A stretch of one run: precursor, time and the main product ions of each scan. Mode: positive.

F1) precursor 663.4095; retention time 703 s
++++, >60%: 495.2658	439.2049. +++, 25-60%: 661.4507	608.3932	607.3871	551.3441	226.9503. ++, 5-25%: 580.7713	562.5139	552.3340	540.8806	496.2677	441.2077	440.2117	430.9147	384.1494	383.1411	327.1420	286.1991	252.8776	184.0793	158.9655.

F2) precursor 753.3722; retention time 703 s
++++, >60%: 685.4325. +++, 25-60%: 686.4389. ++, 5-25%: 750.5795	749.5079	716.4497	712.3986	711.4035	709.3806	706.9459	705.0052	703.4419	687.4453	511.4921	384.1844	251.0795	234.0861	226.9519	151.1213. +, <5%: 702.8508	685.7983	571.3611	218.9230.

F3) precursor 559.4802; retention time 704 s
++++, >60%: 556.5633	352.8989	336.9334. +++, 25-60%: 557.6296	557.5638	557.3209	556.3755	524.3642	523.2619	496.4004	480.0247	457.4862	425.8828	420.8928	362.9221	333.1194	275.7312	226.9502	158.9615.

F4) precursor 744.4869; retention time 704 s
++++, >60%: 742.5233	687.4771	251.0929. +++, 25-60%: 688.4820	632.4052	630.3915	575.3501	500.2668	472.9034	269.1021. ++, 5-25%: 742.6667	689.4807	666.5361	663.4550	463.2142	362.9303	317.1794	252.0940	235.1469	234.1500	226.9540	205.0901.

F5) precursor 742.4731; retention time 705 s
++++, >60%: 630.3933	251.0922. +++, 25-60%: 687.4649	685.4435	635.3708	575.3493	474.9438	289.1831	226.9546	205.0891. ++, 5-25%: 674.6006	521.2696	519.2783	491.3316	456.3842	335.2258	307.0883	269.1035	179.8802	177.0884	175.9514	165.1379.

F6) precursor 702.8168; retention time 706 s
++++, >60%: 430.9179	226.9512. +++, 25-60%: 362.9259	158.9641. ++, 5-25%: 700.5784	699.9726	699.4789	698.9781	663.4521	633.8558	566.8831	551.3305	498.8979	495.2636	431.9166	371.1813	295.9368	242.9222	236.1458	184.0792	159.9660	135.0600.

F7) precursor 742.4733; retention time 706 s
++++, >60%: 687.4754	630.3893	575.3445	269.1000	251.0940. +++, 25-60%: 739.5169	688.4938	664.4586	635.3769	633.4207	632.4105	631.4045	572.3835	463.2313	460.2594	441.2481	430.9088	381.2525	299.2086	226.9522	223.0977	216.1373.

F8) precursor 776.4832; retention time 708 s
++++, >60%: 664.4061	663.4022	645.3975	551.2817	226.9509. +++, 25-60%: 773.7460	772.6447	772.5949	746.0253	701.4678	472.9278	408.8870	305.8092	242.9312	235.1556	227.9481	203.0715	200.9516	185.1092	118.1201	112.0760	111.0921.

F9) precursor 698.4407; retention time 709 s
++++, >60%: 430.9170	226.9510. +++, 25-60%: 566.8884. ++, 5-25%: 695.4958	695.2144	694.4774	691.9857	665.4390	661.3393	634.8762	551.3488	498.8930	496.0226	463.8801	432.9342	363.3164	362.9264	311.2904	277.1436	227.9541	158.9838	158.9615.

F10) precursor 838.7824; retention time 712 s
++++, >60%: 226.9522. +++, 25-60%: 702.8586	566.8890	430.9149	158.9620. ++, 5-25%: 835.5597	834.4537	770.8550	707.0710	634.8727	566.9743	498.9077	453.5178	364.9340	363.0127	362.9269	356.6815	294.9371	228.9593	200.9470	175.1257	173.1088.

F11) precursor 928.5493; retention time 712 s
++++, >60%: 390.1970	372.1768	344.1800	326.1787	263.1289	226.9548. +++, 25-60%: 925.7220	891.4489	870.5769	869.5837	868.5872	858.7047	847.5726	797.5029	621.2954	498.8963	430.9155	346.1607	311.9369	308.1557	298.9243	252.1933.

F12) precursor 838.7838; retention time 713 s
++++, >60%: 226.9535. +++, 25-60%: 430.9099	158.9632. ++, 5-25%: 783.5609	782.5286	727.4973	703.8650	702.8589	634.8770	580.6510	567.8967	566.8934	499.9048	498.9009	476.9504	362.9256	333.0938	328.1817	318.1725	294.9337	208.0997	75.9800.

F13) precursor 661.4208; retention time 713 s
++++, >60%: 549.3367	437.2188. +++, 25-60%: 657.6398	591.5172	550.3385	495.2638	489.3219	438.2237	383.1339	377.2090	325.0877	226.9474	179.0684. ++, 5-25%: 659.4976	601.5271	536.0081	419.2091	366.2094	352.8848	280.2971	252.8675	225.0760.

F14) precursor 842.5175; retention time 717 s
++++, >60%: 346.1663	226.9520. +++, 25-60%: 783.5608	782.5552	702.8735	566.8894	430.9090. ++, 5-25%: 839.6240	731.4518	722.5439	634.8804	364.1731	362.9250	348.1642	328.1508	318.1754	300.1608	282.1489	270.9700	228.9608	227.9540	158.9674.

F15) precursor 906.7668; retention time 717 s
++++, >60%: 226.9530. +++, 25-60%: 702.8577	634.8717. ++, 5-25%: 903.5580	843.5816	838.8552	838.8193	770.8478	770.5900	566.8958	503.0207	498.9060	477.3221	430.9127	415.2152	362.9274	294.9419	243.0931	175.1236	158.9655	116.0853	90.9787.

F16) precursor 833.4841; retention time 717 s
++++, >60%: 226.9531. +++, 25-60%: 830.5723	294.9467	277.1005. ++, 5-25%: 831.5743	770.8574	702.8665	698.4681	634.8832	566.8867	498.8909	474.9412	430.9185	428.2726	362.9284	352.9096	346.1682	337.1382	288.1689	177.0647	158.9660	149.0197.

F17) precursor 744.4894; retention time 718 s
++++, >60%: 251.0924. +++, 25-60%: 233.0818	205.0860. ++, 5-25%: 742.5222	740.5649	687.4798	684.5161	666.5260	635.3843	632.4117	575.3521	572.3840	520.2769	515.3344	460.2683	362.9377	309.1465	269.1009	252.0999	226.9548	206.0863	175.0813.

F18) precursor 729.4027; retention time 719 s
++++, >60%: 686.4384	685.4337. +++, 25-60%: 662.4696	661.4601. ++, 5-25%: 727.5063	688.4614	687.4396	658.4980	601.4482	489.3186	477.3198	362.9301	226.9478	225.0774	189.0621	184.8875. +, <5%: 709.8166	445.3319	430.9122	294.1352	227.0748	185.1338.

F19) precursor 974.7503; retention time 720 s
++++, >60%: 226.9534. +++, 25-60%: 838.8355	362.9314. ++, 5-25%: 971.5730	911.6864	909.6564	837.7200	770.8525	703.8546	702.8671	641.4658	634.8809	567.8849	566.9030	498.8947	480.5445	430.9146	420.8778	379.9214	294.9383	228.9595	159.9721.

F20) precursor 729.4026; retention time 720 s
++++, >60%: 686.4420	685.4343. +++, 25-60%: 727.5007	661.4643. ++, 5-25%: 727.6214	703.4217	688.4285	687.4435	686.6477	663.4718	662.4710	660.4993	658.4966	602.4337	549.3427	547.3994	489.3246	362.9331	252.8732	226.9526	225.0824	208.0657.

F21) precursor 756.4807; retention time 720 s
++++, >60%: 320.1518	226.9525. +++, 25-60%: 754.6395	754.5700	751.2499	708.7525	697.5114	696.5352	696.5020	692.7787	692.6215	686.4388	685.4454	678.3806	584.4073	573.3855	488.3900	420.8979	343.9291	302.1425	218.9263	167.9455.

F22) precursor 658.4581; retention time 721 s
++++, >60%: 225.0775. +++, 25-60%: 656.4828	601.4451	549.3387	546.3755	490.3265	489.3178	377.1946	207.0668. ++, 5-25%: 550.3422	548.3792	547.3788	544.3726	437.2050	432.2296	419.2011	226.0724	189.0561	180.0719	179.0715	161.0598	133.0642.

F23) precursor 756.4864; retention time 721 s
++++, >60%: 644.4105	320.1490. +++, 25-60%: 753.5763	696.5182	685.4399	647.4512	585.3876	584.3987	472.2639	321.1519	302.1405	256.1295	226.9507. ++, 5-25%: 754.7054	752.5377	645.4261	586.4005	579.7844	284.1728	201.1272	133.0646	122.0947.

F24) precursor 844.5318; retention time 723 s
++++, >60%: 842.5738. +++, 25-60%: 346.1670. ++, 5-25%: 783.5840	782.5624	730.4570	724.3145	694.9551	670.4239	619.3852	403.2021	364.1846	362.9278	347.1682	324.1691	318.1715	282.1532	254.1519	229.1375	226.9527	226.7787	183.0928	174.1062.

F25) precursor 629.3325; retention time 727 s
++++, >60%: 226.9531. +++, 25-60%: 627.5368	626.6155	626.4579	625.6370	598.3941	553.5101	493.1186	492.0151	490.8736	446.7960	430.9175	422.5005	362.9252	343.1351	158.9642. ++, 5-25%: 626.6535	610.3862	559.4826	510.8434	495.0128	226.9877.

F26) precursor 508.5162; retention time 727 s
++++, >60%: 506.5633	256.2657. +++, 25-60%: 506.3506	505.5139	464.9997	439.1479	395.7066	395.0101	389.2012	376.2479	371.1502	371.0774	366.9065	365.2272	362.9222	338.2018	270.3204	257.2737	245.7748	226.9487	168.1695	158.9613.

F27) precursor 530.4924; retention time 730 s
++++, >60%: 226.9554. ++, 5-25%: 528.5368	499.8919	497.8249	470.3935	467.0326	453.2606	447.9122	433.3700	362.9143	357.9390	330.1222	279.1490	235.1348	227.9696	158.9967	158.9631	135.0046	118.1227.

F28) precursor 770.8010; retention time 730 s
++++, >60%: 226.9521. +++, 25-60%: 634.8685	566.8878	498.9024	158.9647. ++, 5-25%: 712.6530	702.8575	635.8895	634.8766	634.4476	627.5734	567.8976	441.2777	432.9185	431.9172	430.9145	421.2499	363.9330	362.9252	226.0535	159.0243	133.9913.

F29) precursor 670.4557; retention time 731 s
++++, >60%: 558.3706	446.2516	226.9535	158.9661. +++, 25-60%: 559.3787	430.9221	362.9293	334.1288. ++, 5-25%: 659.1671	634.8820	630.3834	605.1078	567.8841	566.8850	560.3763	550.8171	530.3743	498.8866	448.2594	417.1834	279.1523	165.1354.

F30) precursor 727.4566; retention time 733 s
++++, >60%: 685.4363. +++, 25-60%: 686.4395. ++, 5-25%: 687.4351	524.8584	352.9000	226.9546	158.9704. +, <5%: 725.6125	724.0127	698.4730	685.7552	685.3058	658.8146	629.3844	595.4677	547.0728	520.8609	430.9743	430.9041	388.8445	362.9174	132.9887.

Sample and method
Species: Cyanobacteria
Acquired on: maXis
Preparation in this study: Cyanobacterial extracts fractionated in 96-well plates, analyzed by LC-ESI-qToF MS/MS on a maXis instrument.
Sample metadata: method: LC-ESI-qToF MS/MS, maXis
Project: Cyanobacteria
